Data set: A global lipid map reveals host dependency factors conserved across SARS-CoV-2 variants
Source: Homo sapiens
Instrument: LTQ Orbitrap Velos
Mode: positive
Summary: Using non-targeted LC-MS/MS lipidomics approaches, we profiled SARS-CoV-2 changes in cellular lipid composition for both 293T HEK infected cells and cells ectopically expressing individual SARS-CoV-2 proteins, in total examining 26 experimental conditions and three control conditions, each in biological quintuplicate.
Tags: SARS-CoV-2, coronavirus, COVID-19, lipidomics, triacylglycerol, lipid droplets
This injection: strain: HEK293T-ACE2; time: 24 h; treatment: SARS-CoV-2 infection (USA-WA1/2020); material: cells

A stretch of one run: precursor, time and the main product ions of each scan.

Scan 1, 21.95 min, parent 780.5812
639.6199 100
365.2703 80
364.2837 71
416.3298 62
417.3467 48
762.5790 46
366.2929 44
415.3213 28
737.5901 15
638.7302 12
721.5642 10
391.3713 9
390.3160 9
267.2485 7
392.3675 6
389.3022 5
266.2475 5
637.4857 5
393.4205 4
736.5339 3
524.3959 2
268.2938 2
498.4111 2
394.3730 2
720.5728 2
497.3948 1
760.9213 1
759.5453 1
466.3989 1
722.4438 1
706.7343 1

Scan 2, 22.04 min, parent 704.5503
365.2693 100
364.2796 72
366.2604 61
340.3046 34
686.5877 33
341.3036 24
339.3131 22
391.2932 15
392.3525 11
390.2895 9
685.5867 8
313.3735 3
266.2524 2
315.2964 2
314.2263 2
563.5957 2
394.3568 1
393.3051 1

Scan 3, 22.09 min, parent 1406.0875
703.5396 100
702.6381 73
364.2602 46
704.5162 43
926.7878 30
365.2440 30
562.5843 26
925.7936 23
924.8729 19
563.6400 15
561.6165 12
339.2377 12
684.5939 9
701.4645 9
366.3518 7
391.3426 5
587.6281 5
1232.2849 5
678.3505 4
1264.6140 4
953.8572 4
393.3780 3
686.9199 3
462.2751 3
1330.7864 2
1015.8625 2
463.2544 2
685.5486 2
1265.3137 1
392.4188 1
827.5947 1
390.3362 1
705.3739 1

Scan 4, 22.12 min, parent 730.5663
340.2939 100
339.2904 65
341.2968 57
391.2809 14
392.2836 10
390.2782 10
292.3012 4
293.3036 4
184.0735 4
712.5615 3
95.0857 3
135.1168 2
97.1013 2
123.1170 2
266.2581 2
121.1013 2
711.6808 2
712.6722 2
149.1327 1
248.2467 1
368.3212 1
711.5538 1
294.3070 1
109.1015 1
465.3189 1
664.2498 1
123.0799 1

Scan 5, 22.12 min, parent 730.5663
391.2990 100
390.2790 63
392.2791 50
712.6066 27
340.2939 26
711.6931 18
339.2872 18
341.2886 14
711.0137 4
293.3530 2
589.5504 1

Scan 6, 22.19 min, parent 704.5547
563.5139 100
365.2874 13
364.2585 11
366.2812 8
686.5948 6
340.3034 5
393.3368 3
339.3007 3
392.3079 3
341.3682 3
685.5024 2
394.3016 2
391.3474 1
564.1997 1

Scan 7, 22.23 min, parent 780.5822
393.3376 100
392.3160 74
388.3574 56
394.3376 48
762.5898 36
389.3377 31
387.3248 27
639.6356 15
721.6788 3
419.3606 3
420.3862 2
364.3660 2
638.6678 2
365.4099 2
417.4400 1

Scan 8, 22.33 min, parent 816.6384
183.9987 100
185.0313 23
186.0940 11
552.4059 1
522.7897 1
551.4043 1

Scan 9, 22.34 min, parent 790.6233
184.0385 100
185.0359 25
186.0745 10
526.3782 1

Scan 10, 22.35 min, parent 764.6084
184.0741 100
185.0777 26
186.0786 10
184.0944 2
184.1037 1
125.0002 1

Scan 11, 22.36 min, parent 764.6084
184.0035 100
185.0047 24
186.0313 10
746.8358 2
526.3466 2
743.5975 1

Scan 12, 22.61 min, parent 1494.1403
606.5551 100
605.5517 68
607.5574 43
265.2523 8
266.2582 6
1004.9171 5
1162.2971 4
983.6895 4
1456.4846 4
777.9543 4
1204.3583 4
1404.1042 4
535.6249 3
93.1103 3
537.6353 3
915.8829 3
1380.0270 3
1311.3474 3
306.9913 3
159.9869 3
1112.0675 3
503.6056 3
414.4163 3
394.9591 3
1343.4548 3
195.0472 3
123.0480 3
232.0821 3
259.2820 3

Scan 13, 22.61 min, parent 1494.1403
606.6138 100
747.5619 69
605.6198 64
746.5782 48
607.5848 36
748.5486 29
745.6104 9
604.9908 8

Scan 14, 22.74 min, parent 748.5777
607.5848 100
606.6232 32
184.0274 27
605.6480 10
730.7220 3
729.7267 2
731.6909 1

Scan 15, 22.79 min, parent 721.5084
184.0740 100
661.4401 12
185.0775 12
549.3162 10
605.3781 10
580.5427 7
109.1011 5
493.2502 5
95.0858 4
123.1170 3
125.1328 2
605.5085 2
476.9132 2
257.2827 2
356.1272 2
108.0899 2
197.0810 2
631.7542 2
708.3099 2
222.1483 2
379.7545 2
564.1144 2
655.6061 2
108.8438 2
175.0644 2
200.8378 1
202.0878 1
183.2204 1

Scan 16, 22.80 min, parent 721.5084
661.5555 100
703.6144 97
580.5627 90
184.0075 88
702.6912 78
660.8525 36
704.5970 29
579.6287 28
684.5812 21
675.7236 19
665.3707 19
685.5977 15
676.7311 13
578.4558 13
605.5359 12
671.8958 12
647.2821 12
623.5511 11
663.5349 9
633.5851 8
659.8865 8
701.7159 7
185.0476 7
632.7484 6
686.6940 6
601.6044 6
674.7230 6
645.6378 6
673.8775 6
642.8867 6
666.4954 5
657.8994 5
662.6323 5
664.5225 5
591.5721 5
577.3849 5

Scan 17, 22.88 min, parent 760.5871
619.5801 100
184.0420 17
605.5604 16
742.7170 5
741.7123 3
700.4338 1

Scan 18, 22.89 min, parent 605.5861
587.5422 100
341.3961 91
570.6575 53
588.6448 51
346.4197 39
299.3310 26
569.8114 24
549.3271 21
265.3254 21
559.6406 12
151.1552 11
300.3259 11
561.5543 9
573.5822 6
461.4894 6
575.6489 6
531.6765 5
193.1391 5
237.0556 5
527.5259 5
545.6038 5
163.1722 5
167.1763 5
543.2445 4
135.0424 4
485.5579 4
143.1198 4
499.6982 4
179.1777 4
247.2803 3
219.1929 3
586.6174 3
414.1213 3
544.4108 3
191.2167 3
181.1925 3

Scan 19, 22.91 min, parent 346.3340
272.2881 100
254.2438 63
135.0881 28
149.0809 19
121.0610 16
271.2846 13
93.0380 11
253.2743 10
97.0805 10
95.0940 9
138.9462 9
96.1014 8
83.1187 8
163.0853 8
158.1644 8
114.1114 6
122.1228 6
82.1059 5
172.2037 5
140.1652 5
252.2928 5
328.3554 5
115.1438 5
123.0766 5
136.0568 4
128.1044 4
198.2258 4
290.3101 4
197.1526 3
129.1734 3
165.2050 3
85.1090 3
144.1309 3
150.1674 3
125.0733 3
166.2039 2

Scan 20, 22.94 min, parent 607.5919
551.2305 100
589.5551 14
495.2909 14
572.7173 4
547.5789 3
571.5994 2
300.2603 2
590.6942 2
301.3767 2
299.2408 1
533.6829 1
551.9596 1
494.4712 1
588.0088 1
543.6954 1
545.5132 1
394.8463 1
397.3845 1

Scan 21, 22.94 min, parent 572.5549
272.2809 100
273.2794 99
225.1486 55
226.1861 37
254.2802 27
255.2612 25
300.2498 22
299.2452 21
329.3289 18
135.0596 16
572.5620 15
328.3344 15
497.5743 13
274.2652 12
149.0997 9
137.1545 7
123.0844 7
150.0944 6
151.1193 5
158.1436 5
136.0704 5
207.2103 5
122.0480 4
163.1054 4
227.1810 4
172.1800 4
152.1064 4
124.1528 4
208.2365 3
301.2820 3
515.6299 3
173.2143 3
138.1845 3
125.0630 3
311.3509 3
498.6016 3

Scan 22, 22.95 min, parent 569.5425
272.2838 100
225.1847 58
254.2669 29
135.0471 15
299.2823 11
496.5593 11
328.3067 9
270.3385 9
149.1131 8
121.1254 8
158.1461 6
207.1295 6
137.1031 6
163.1389 3
172.2091 3
283.2616 3
157.1515 3
139.1682 2
136.0009 2
514.5985 2
144.1895 2
326.3292 1
125.0069 1
330.4035 1
252.2890 1
310.3276 1
212.2021 1
552.0430 1
346.2770 1
153.1924 1
243.2742 1
122.0804 1
184.1749 1
292.2177 1

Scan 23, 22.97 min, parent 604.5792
586.5776 100
195.1422 48
587.4860 29
391.4451 20
569.5247 12
574.7208 8
299.3233 6
476.5156 4
568.5816 4
595.6960 4
542.6835 4
282.1156 4
558.8430 3
544.4662 3
390.7247 3
562.6546 3
516.5872 3
334.9705 2
344.2744 2
374.3681 2
545.7818 2
561.2628 2
236.2332 2
529.5283 2
524.6713 2
446.4031 2
554.5825 2
193.8997 2
266.2248 2
434.4877 2
560.5928 2
588.2676 2
502.5543 2
505.8297 2
451.5140 2
389.9525 1

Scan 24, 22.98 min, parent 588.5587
570.6114 100
346.3546 80
299.2251 67
569.6985 34
225.1586 22
243.2174 17
290.2910 12
272.2639 11
300.2750 9
568.5999 7
271.2730 4
254.3040 3
344.7783 2
244.2876 1
253.3054 1

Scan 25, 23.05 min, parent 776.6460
184.0439 100
733.5247 66
185.0497 27
186.0768 11
635.5655 9
758.6278 5
653.7294 3
483.3689 3
414.2994 3
465.3826 1
163.9554 1
508.2986 1

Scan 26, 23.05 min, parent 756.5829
393.2899 100
392.2430 72
394.2715 61
738.6699 48
364.2750 31
615.5800 21
365.2913 19
363.3152 18
737.8629 14
667.7332 3
696.5612 3
694.7397 2
184.1459 2
294.3085 2
614.6932 2
739.7613 2
390.2551 2
668.7286 2
272.2400 1
271.0299 1
719.9760 1
698.8510 1
720.7425 1
736.7770 1
710.6003 1

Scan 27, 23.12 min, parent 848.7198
311.2957 100
283.2643 98
184.0741 49
125.0003 1

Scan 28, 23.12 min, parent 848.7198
311.2668 100
283.2354 85
707.6913 11
184.0459 9
830.8583 3
848.7224 2
706.9820 2
831.8666 2
355.3175 2
327.3453 1
829.9661 1

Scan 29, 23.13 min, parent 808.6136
393.3012 100
392.2856 75
416.3218 60
394.3011 57
667.6175 50
417.3227 40
790.6663 38
415.2674 30
765.5709 11
666.7100 7
628.6507 5
789.9168 5
749.6011 4
665.7039 4
295.3096 3
764.7882 3
294.2663 2
390.2226 2
788.9114 2
791.6900 1
748.7119 1
685.6888 1
771.9316 1
418.3016 1
420.3979 1

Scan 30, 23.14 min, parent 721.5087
703.6333 100
702.7067 82
661.4748 77
184.0425 41
704.7156 30
580.5429 19
685.7139 19
665.4238 17
660.6498 17
658.7153 11
675.6750 11
623.6292 10
647.6011 7
604.5900 7
662.7193 7
579.5665 6
609.4417 6
657.5186 6
632.8630 6
686.7695 6
645.5807 6
590.7714 5
633.6566 5
185.0644 5
668.6817 5
663.6565 5
684.2870 4
179.1132 4
664.7687 4
651.6536 4
534.4655 4
698.4775 4
591.4163 4
565.7818 4
692.7321 4
679.5390 4

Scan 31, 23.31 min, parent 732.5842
591.5685 100
393.3266 45
392.3181 30
394.3419 20
340.3321 12
365.3088 12
714.6366 11
364.3571 10
713.5676 9
339.3381 9
341.3436 6
366.2829 5
368.3696 4
367.3720 3
369.3371 2
592.3154 2
420.4567 1

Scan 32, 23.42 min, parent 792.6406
184.0468 100
185.0467 27
186.0195 10
774.7075 4
770.7693 3
762.6080 1
773.7802 1
651.6923 1

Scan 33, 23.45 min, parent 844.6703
184.0000 100
185.0215 22
826.8628 11
186.0645 9
460.3702 5
825.8568 3
580.4675 2
756.8335 2
784.7557 2
836.1848 1
814.9114 1
385.3546 1
755.7828 1

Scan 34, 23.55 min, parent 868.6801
184.0255 100
850.9583 13
849.8950 4
604.4356 2
832.9078 2
685.7612 2
808.2256 2
184.9894 1
504.4706 1
851.8136 1
522.4578 1
779.9372 1
809.9678 1
780.7451 1

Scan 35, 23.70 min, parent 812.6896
794.8253 100
671.6398 50
183.9509 35
794.0932 35
632.7317 27
795.5708 15
752.7642 15
770.8167 13
769.5744 12
551.4564 11
546.6561 11
792.8177 10
753.6373 7
783.6147 6
652.4368 6
782.5635 4
485.4282 4
649.8010 4
685.8557 4
609.4136 4
715.8639 4
489.3624 4
776.7696 4
458.4831 4
401.3266 3
767.0037 3
648.8864 3
780.8095 3
796.6878 3
264.1561 3
630.4581 2
710.2532 2
572.5183 2
291.0255 2
666.7716 2
616.5911 2

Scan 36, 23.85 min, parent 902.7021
184.0494 100
884.8655 33
883.8138 20
885.7694 10
592.5225 10
842.7386 9
866.8436 6
841.8727 4
813.9182 3
840.8925 3
827.6256 3
719.7057 3
844.7366 3
856.9398 2
814.8436 2
761.8530 2
843.7053 2
865.9586 2
660.7316 2
867.7217 2
839.8493 2
770.9175 2
786.8041 2
729.0772 2
857.8232 1
830.7152 1
780.9163 1
574.5901 1
800.8566 1
815.7490 1
858.8778 1
787.8038 1
798.9097 1
847.9494 1
802.8102 1
503.4476 1

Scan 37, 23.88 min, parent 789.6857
184.0348 100
771.7555 13
648.6429 10
185.0526 2
729.6530 2
770.9001 2

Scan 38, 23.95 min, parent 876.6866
183.9976 100
735.5916 23
858.8032 15
857.8417 6
859.8007 3
566.5402 3
816.7166 3
840.8406 3
817.7373 3
840.0240 2
526.4115 2
788.6946 2
815.7344 2
736.2517 1
841.8191 1
813.7948 1
857.0156 1
830.0890 1
691.7480 1
693.7803 1
802.8071 1

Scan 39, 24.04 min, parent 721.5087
703.6053 100
661.3386 97
702.6572 83
704.6077 33
685.6676 28
184.0329 22
675.5767 13
684.7626 11
665.5428 11
646.7462 10
679.5431 9
605.4185 8
657.7823 8
667.5536 7
632.5654 7
676.7964 7
686.6585 7
621.7491 7
664.7722 7
663.6238 6
627.4058 6
475.3570 6
658.8177 6
580.5952 5
589.7381 5
591.3938 5
579.6892 5
677.6537 5
608.7245 5
659.8092 5
662.4874 5
647.6537 5
643.5378 4
519.3515 4
633.7589 4
295.1415 4

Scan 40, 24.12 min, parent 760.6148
393.2978 100
742.6574 71
392.3200 68
394.2949 58
365.2914 30
368.2981 29
364.2865 22
369.2873 21
184.0283 19
367.2964 19
366.2983 16
741.7640 16
396.3719 13
448.3315 10
447.2909 10
619.7200 9
397.3614 8
395.3458 7
446.2449 7
391.3983 3
700.7974 3
743.6556 3
313.2880 3
740.9586 3
723.7985 2
724.7129 2
421.4631 2
379.2071 2
699.7810 2
314.2936 2
702.5236 2
701.6785 2
390.3748 1
671.7538 1
266.2850 1
714.8328 1
